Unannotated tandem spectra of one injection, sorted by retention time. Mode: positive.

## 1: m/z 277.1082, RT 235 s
30-100% at m/z 277.1096.
5-30% at m/z 105.0376	105.0703	107.0504	117.0735	119.0871	135.0833	149.0987	151.0741	160.1157	209.0719	210.0760	211.0747	215.0265.
0-5% at m/z 93.0710	111.0793	159.1201	163.0300.

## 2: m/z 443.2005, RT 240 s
30-100% at m/z 233.0815.
5-30% at m/z 105.0371	120.0831	149.0633	215.0275	234.0838	235.0907	250.1975	259.0642	259.0900	261.1070	275.0598	277.1011	441.2489.
0-5% at m/z 97.0648	109.0668	111.0815	129.0713	143.1095	153.0903	231.0951	241.0780	243.0954	440.2720	441.2158.

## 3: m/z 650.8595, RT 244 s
30-100% at m/z 230.1165	337.1093.
5-30% at m/z 173.1319	201.1259	300.1957	337.2276	338.1128	365.2238.
0-5% at m/z 70.0666	86.0981	120.0831	136.0780	155.0836	183.1523	202.1304	213.0907	217.1358	231.1197	235.1481	245.1319	252.1390	301.2011	335.1857	338.2295	339.1148	399.2068	594.3318	609.3476.

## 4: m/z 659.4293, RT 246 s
30-100% at m/z 169.1018	181.0542	211.1490	268.1732	282.1885	353.2643	381.2598	546.3433	659.4290.
5-30% at m/z 107.0521	120.0839	141.1060	170.1033	182.0570	183.1545	219.1553	240.1770	247.1508	269.1758	279.1780	283.1921	354.2694	382.2623	387.2488	415.2447	500.3373	528.3298	547.3469.

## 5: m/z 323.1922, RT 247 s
30-100% at m/z 323.1921.
5-30% at m/z 179.0063	249.1531	305.1804	321.1759.
0-5% at m/z 105.0373	109.0666	165.1330	215.0261.

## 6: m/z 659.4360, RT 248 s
30-100% at m/z 169.1029	181.0568	211.1514	268.1754	282.1925	353.2669	381.2638	546.3488	659.4368.
5-30% at m/z 107.0511	120.0838	141.1075	183.1533	219.1570	238.1162	247.1554	269.1787	279.1787	283.1947	337.1133	349.1766	354.2708	379.1985	382.2660	387.2555	415.2510	528.3372	547.3525.

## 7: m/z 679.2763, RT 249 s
30-100% at m/z 337.1168	365.1491.
5-30% at m/z 338.1194	366.1520.
0-5% at m/z 301.1122	335.1978	339.1244	363.1866	365.2067	367.1601	367.2199	391.1024	451.2162	451.2446	455.1465	677.4386.

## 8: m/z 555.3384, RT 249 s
30-100% at m/z 136.0808	249.1691	277.1651.
5-30% at m/z 86.1001	137.0839	166.0923	199.1882	227.1840	250.1716	278.1680	279.1806.
0-5% at m/z 87.1029	91.0586	119.0531	120.0853	149.0655	167.0958	200.1911	227.1359	233.1740	251.1759	280.1847	390.2537	391.2552	392.2709.

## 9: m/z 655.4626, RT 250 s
30-100% at m/z 183.1560	211.1521	298.1880	337.1181	393.2641	411.2762	655.4634.
5-30% at m/z 86.0999	173.1345	201.1304	212.1552	229.1101	280.1761	296.2087	324.2402	325.2430	338.1215	339.1250	383.2804	394.2653	412.2791	496.3662	506.3541	507.3535	524.3648	525.3690	542.3758	543.3756.

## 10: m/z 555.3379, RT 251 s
30-100% at m/z 136.0808	249.1692	277.1652.
5-30% at m/z 86.0999	137.0843	166.0933	199.1882	227.1850	250.1725	278.1690	279.1803.
0-5% at m/z 87.1040	91.0589	119.0539	120.0854	149.0639	167.0976	185.1725	200.1893	213.1697	233.1734	251.1747	280.1859	337.1209	390.2522	391.2580	553.3389	555.3321.

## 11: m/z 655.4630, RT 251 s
30-100% at m/z 181.0564	183.1560	211.1521	298.1859	324.2397	337.1174	338.1208	393.2635	411.2748	655.4624.
5-30% at m/z 70.0690	86.1005	173.1361	184.1581	194.1251	201.1309	245.1949	265.1645	280.1764	339.1239	383.2800	394.2688	412.2804	496.3671	506.3510	524.3630	542.3734	543.3765.

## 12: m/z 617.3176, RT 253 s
30-100% at m/z 121.0691	139.0807	301.1408.
5-30% at m/z 93.0744	107.0536	122.0722	133.0707	140.0841	157.0941	187.1181	281.1591	283.1310	305.1500	331.1882	337.1146	351.9752	393.9805	476.0187	478.0031	540.0267	558.0366.
0-5% at m/z 86.1011	120.0848	194.0877	302.1434	303.1301	413.9997	456.0028.

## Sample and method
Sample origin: Homo sapiens
Acquired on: maXis
Study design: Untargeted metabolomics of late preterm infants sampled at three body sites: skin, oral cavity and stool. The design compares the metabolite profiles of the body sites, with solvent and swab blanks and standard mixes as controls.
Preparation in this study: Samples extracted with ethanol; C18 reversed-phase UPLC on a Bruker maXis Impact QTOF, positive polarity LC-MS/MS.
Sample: method: C18 RP-UPLC maXis Impact positive mode; material: oral cavity swab; clinical group: healthy late preterm infant
Tags: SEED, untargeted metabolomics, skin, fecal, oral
